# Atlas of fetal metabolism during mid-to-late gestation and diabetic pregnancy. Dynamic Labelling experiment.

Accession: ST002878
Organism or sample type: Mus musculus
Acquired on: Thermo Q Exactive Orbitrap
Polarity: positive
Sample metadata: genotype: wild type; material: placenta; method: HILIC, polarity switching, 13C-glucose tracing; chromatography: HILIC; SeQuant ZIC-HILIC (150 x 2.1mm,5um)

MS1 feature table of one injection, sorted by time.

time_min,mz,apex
15.99,234.839,9.4e4
15.99,414.743,8.5e4
15.99,198.922,7.8e4
15.99,372.751,7.1e4
15.99,452.698,6.8e4
15.99,176.883,5.7e4
15.99,514.699,4.7e4
15.99,176.867,4.5e4
15.99,576.699,4.3e4
15.99,552.655,4.0e4
15.99,416.741,3.7e4
15.99,454.697,3.3e4
15.99,614.654,3.1e4
15.99,590.611,2.7e4
15.99,676.655,2.6e4
15.99,378.785,2.5e4
15.99,508.665,2.4e4
15.99,616.653,2.0e4
15.99,94.933,1.9e4
15.99,438.723,1.9e4
15.99,652.611,1.8e4
15.99,752.566,1.8e4
15.99,714.610,1.6e4
15.99,592.608,1.6e4
15.99,232.040,1.5e4
15.99,754.565,1.5e4
15.99,776.610,1.5e4
15.99,510.663,1.5e4
15.99,654.608,1.4e4
15.99,277.094,1.4e4
15.99,172.919,1.4e4
15.99,678.653,1.4e4
15.99,736.592,1.3e4
15.99,638.699,1.3e4
15.99,852.523,1.2e4
15.99,816.565,1.1e4
15.99,716.609,1.1e4
15.99,200.921,1.0e4
15.99,180.877,9.8e3
15.99,836.548,9.8e3
15.99,790.521,9.6e3
15.99,690.566,9.5e3
15.99,360.813,9.2e3
15.99,778.609,9.2e3
15.99,692.563,8.0e3
15.99,112.116,7.6e3
15.99,728.520,7.6e3
15.99,299.946,7.6e3
15.99,544.667,7.4e3
15.99,646.574,7.1e3
15.99,254.864,7.0e3
15.99,730.518,6.3e3
15.99,676.589,5.9e3
15.99,351.130,5.6e3
15.99,876.566,5.0e3
15.99,594.645,4.9e3
15.99,358.775,4.9e3
15.99,662.679,4.8e3
16.05,636.636,1.4e4
16.05,674.591,1.2e4
16.05,798.593,1.1e4
16.05,600.679,9.6e3
16.05,288.006,8.4e3
16.05,714.545,7.5e3
16.05,525.690,6.8e3
16.05,900.547,6.5e3
16.05,630.601,6.3e3
16.05,564.645,5.6e3
16.05,936.502,5.6e3
16.05,266.151,4.4e3
16.10,574.636,2.2e4
16.10,598.681,1.3e4
16.10,500.723,9.1e3
16.10,712.547,8.7e3
16.10,638.634,7.6e3
16.10,760.636,6.8e3
16.10,838.546,6.3e3
16.10,820.573,6.0e3
16.10,110.097,3.4e3
16.16,420.751,3.3e4
16.16,558.663,1.7e4
16.16,720.619,7.4e3
16.16,696.574,7.2e3
16.16,698.572,6.4e3
16.16,616.626,4.9e3
16.16,206.067,3.4e3
16.22,338.805,6.3e4
16.22,404.777,3.3e4
16.22,284.837,2.4e4
16.22,340.804,1.8e4
16.22,382.795,1.6e4
16.22,544.750,8.4e3
16.22,212.912,6.9e3
16.22,112.108,6.6e3
16.22,188.128,3.4e3
16.22,114.119,2.9e3
16.28,266.865,1.0e5
16.28,322.831,6.9e4
16.28,200.894,4.9e4
16.28,388.803,4.0e4
16.28,428.795,2.1e4
16.28,268.863,1.5e4
16.28,156.945,6.3e3
16.28,182.949,3.5e3
16.33,306.857,7.2e4
16.33,184.920,5.1e4
16.33,372.829,4.2e4
16.33,412.821,2.5e4
16.33,478.793,1.8e4
16.33,494.767,1.5e4
16.33,196.938,1.0e4
16.33,228.006,8.8e3
16.33,308.856,8.4e3
16.33,350.847,8.2e3
16.33,316.870,5.3e3
16.33,312.025,4.6e3
16.33,186.918,4.6e3
16.33,89.071,3.5e3
16.39,290.883,8.5e4
16.39,356.855,4.6e4
16.39,396.848,2.4e4
16.39,312.899,8.8e3
16.39,334.873,8.6e3
16.39,202.886,8.2e3
16.39,584.757,8.1e3
16.39,252.889,8.0e3
16.39,242.878,7.7e3
16.39,418.855,7.2e3
16.39,518.785,7.1e3
16.39,180.904,7.1e3
16.39,224.912,6.3e3
16.39,338.852,4.7e3
16.39,282.870,4.7e3
16.39,267.999,4.5e3
16.39,282.888,4.3e3
16.39,546.800,3.6e3
16.39,288.888,2.6e3
16.39,118.082,2.6e3
16.39,139.123,2.4e3
16.45,462.819,1.6e4
16.45,568.783,8.6e3
16.45,502.811,8.3e3
16.45,128.958,4.4e3
16.45,292.882,4.3e3
16.45,135.076,3.1e3
16.45,99.044,3.1e3
16.45,358.853,2.8e3
16.45,88.022,2.7e3
16.45,147.076,2.6e3
16.51,266.896,6.0e3
16.51,286.927,4.4e3
16.51,376.837,4.3e3
16.51,185.117,3.1e3
16.57,424.863,8.0e3
16.57,552.809,7.1e3
16.57,440.837,5.9e3
16.57,128.948,5.8e3
16.57,294.206,5.1e3
16.57,332.868,3.6e3
16.57,370.233,3.3e3
16.57,108.045,3.0e3
16.62,168.946,7.6e4
16.62,380.873,2.8e4
16.62,446.845,1.8e4
16.62,208.939,9.6e3
16.62,202.933,9.2e3
16.62,486.838,8.0e3
16.62,402.881,7.4e3
16.62,382.845,6.3e3
16.62,594.773,4.0e3
16.62,608.775,4.0e3
16.68,340.881,5.6e4
16.68,226.904,1.2e4
16.68,482.802,5.0e3
16.68,277.179,3.0e3
16.74,186.912,1.7e4
16.74,314.902,4.1e3
16.74,592.801,3.3e3
16.74,124.097,2.6e3
16.80,212.081,1.1e4
16.80,357.989,7.1e3
16.80,488.809,5.9e3
16.80,128.958,5.6e3
16.80,284.920,5.5e3
16.80,550.810,4.8e3
16.80,423.960,4.2e3
16.80,204.123,3.9e3
16.80,96.045,2.6e3
16.85,322.878,8.6e3
16.85,362.022,8.4e3
16.85,317.996,7.6e3
16.85,288.896,3.4e3
16.85,236.921,3.0e3
16.85,130.032,2.8e3
16.85,463.145,2.7e3
16.91,142.948,1.3e4
16.91,296.051,1.2e4
16.91,129.957,8.6e3
16.91,530.826,3.5e3
16.91,472.834,3.2e3
